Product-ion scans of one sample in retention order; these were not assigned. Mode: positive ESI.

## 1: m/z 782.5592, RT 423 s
86.0884:16 146.9788:31 176.0669:14 182.9650:16 184.0690:100 185.0703:13 202.1077:13 448.3520:17 721.2610:15 725.5515:23

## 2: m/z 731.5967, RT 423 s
86.0884:13 135.1152:12 184.0695:100 185.0735:11 355.2819:11 403.0111:11 478.8437:10 487.1486:12 587.5339:10 667.4034:10

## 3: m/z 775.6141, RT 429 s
105.1138:10 184.0705:100 258.1096:11 294.3161:12 337.2318:10 366.2915:10 558.1754:12 648.3849:11 656.7637:12 694.0022:13

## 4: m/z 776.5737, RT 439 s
122.9977:12 132.8852:12 184.0697:100 185.0744:14 197.0497:12 340.2831:12 598.6530:12 606.5533:11 606.9499:12 721.4502:11

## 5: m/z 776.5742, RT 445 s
146.9810:20 184.0719:100 185.0777:22 221.0985:11 258.2502:12 265.1577:12 340.2912:13 474.9494:11 638.5782:11 766.5488:11

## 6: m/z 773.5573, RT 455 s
184.0681:100 215.1618:15 313.2748:14 473.3171:18 628.5341:21 629.5421:24 630.5272:16 631.5698:16 714.4000:14 771.6074:24

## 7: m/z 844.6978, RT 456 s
161.1251:14 167.0197:15 184.0684:100 203.1232:14 242.0383:16 245.2031:13 263.2317:13 456.3503:13 780.5411:20 782.5549:16

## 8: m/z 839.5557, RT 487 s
146.9761:20 149.1362:26 184.0702:100 204.0849:22 577.5128:39 725.5489:22 780.4822:25 782.5662:30 783.5745:22 784.5641:21

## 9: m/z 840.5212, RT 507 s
146.9803:21 184.0709:100 248.2445:15 292.3108:15 577.5219:18 578.5270:22 756.5672:17 778.5602:17 782.5656:16 837.6794:16

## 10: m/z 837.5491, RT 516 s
184.0718:100 185.0704:21 204.0819:17 575.4992:22 577.5121:38 579.5379:17 780.5644:17 782.5655:16 834.5941:18 834.6430:24

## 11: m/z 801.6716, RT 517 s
124.9947:6 184.0696:100 264.2624:11 339.2853:6 362.3303:6 603.5340:7 614.4880:7 615.4869:9 621.4932:6 799.6423:8

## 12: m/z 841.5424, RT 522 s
124.9948:8 146.9774:15 184.0704:100 246.2194:9 264.2814:8 578.5191:9 579.5510:14 703.6486:14 724.5027:14 783.5647:11

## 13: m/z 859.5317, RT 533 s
184.0718:100 204.0842:16 205.0892:18 283.0159:34 341.3043:16 601.5119:24 603.5353:32 675.6121:20 800.5189:16 804.5453:19

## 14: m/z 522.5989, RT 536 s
95.0865:10 184.0691:10 184.8981:11 220.9892:12 240.1774:9 315.1058:10 343.2254:9 381.3302:10 460.3043:11 522.6006:100

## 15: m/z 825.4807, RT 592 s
184.0691:100 264.2676:29 305.9796:59 306.9843:16 307.9902:9 630.6198:20 631.6217:11 632.6298:12 648.6312:15 825.4846:14

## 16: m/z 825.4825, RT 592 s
146.9750:16 184.0696:100 264.2694:15 305.9794:46 306.9811:17 307.9879:13 630.6193:17 648.6351:15 822.6321:15 825.4773:18

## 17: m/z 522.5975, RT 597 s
83.0791:4 145.0357:3 156.1308:3 184.0729:4 242.2742:4 270.3159:5 347.3129:3 478.5356:3 520.5862:6 522.5996:100

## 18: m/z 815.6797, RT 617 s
184.0699:100 264.2671:82 265.2712:22 282.2762:20 604.6069:35 616.6035:43 617.6111:28 634.6165:48 796.6606:20 813.6121:27

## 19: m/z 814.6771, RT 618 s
184.0698:100 185.0756:16 264.2683:44 370.3640:11 605.6098:10 616.6025:28 617.6064:12 634.6104:19 796.6703:16 812.6028:20

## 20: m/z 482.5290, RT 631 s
95.0944:13 240.2777:11 254.2755:19 258.2708:17 282.3130:14 462.2647:13 464.5159:13 480.4942:14 480.5491:40 482.5307:100

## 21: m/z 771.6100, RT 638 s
95.0825:16 164.0084:27 184.0701:100 196.0889:17 341.3049:17 627.5327:17 628.5347:22 631.5718:18 768.5975:21 771.6070:66

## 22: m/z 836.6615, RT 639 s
170.9663:16 173.1331:15 184.0712:40 184.0964:19 559.5161:16 577.5236:16 721.4674:33 780.5656:28 782.5679:17 836.6566:100

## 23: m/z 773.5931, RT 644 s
131.0766:12 184.0700:100 184.1006:20 195.0945:18 330.8993:11 600.5147:11 601.6780:11 730.6392:12 771.6003:44 773.5935:28

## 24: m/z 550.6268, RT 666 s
104.0023:13 205.0468:12 228.2263:16 229.2335:13 270.2423:13 278.2847:12 282.3017:13 345.1791:12 425.0139:13 550.6331:100

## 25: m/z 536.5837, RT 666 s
97.0627:16 162.0482:13 257.2777:16 264.2643:33 282.2764:100 283.2698:13 284.2921:21 298.0223:15 300.3015:14 536.5772:37

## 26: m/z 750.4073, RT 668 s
184.0703:25 249.1521:18 612.4907:16 616.5632:19 709.3869:100 710.3887:47 711.3804:34 712.3919:23 747.5630:19 748.5123:20

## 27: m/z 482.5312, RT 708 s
79.0467:9 212.0336:10 228.2291:10 254.2883:9 255.2871:17 258.2774:12 464.5225:14 480.5144:26 480.5528:63 482.5288:100

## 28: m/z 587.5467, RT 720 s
91.0569:12 182.8863:12 226.9477:13 270.8616:11 272.9529:11 282.2863:13 316.1322:11 379.2625:18 403.0933:12 587.5439:100

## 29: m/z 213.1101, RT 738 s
131.0568:15 141.0690:15 146.0841:15 167.0656:15 172.1110:18 173.0935:13 181.0789:18 196.0849:18 211.0898:14 213.1109:100

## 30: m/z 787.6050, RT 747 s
146.9768:13 164.0052:17 184.0689:100 185.0681:23 531.4048:11 603.5112:11 649.5173:14 747.4863:12 785.6111:15 787.5994:11

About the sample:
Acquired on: maXis
Run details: run type: blank
Title: 3D WinCF Tubes
Repository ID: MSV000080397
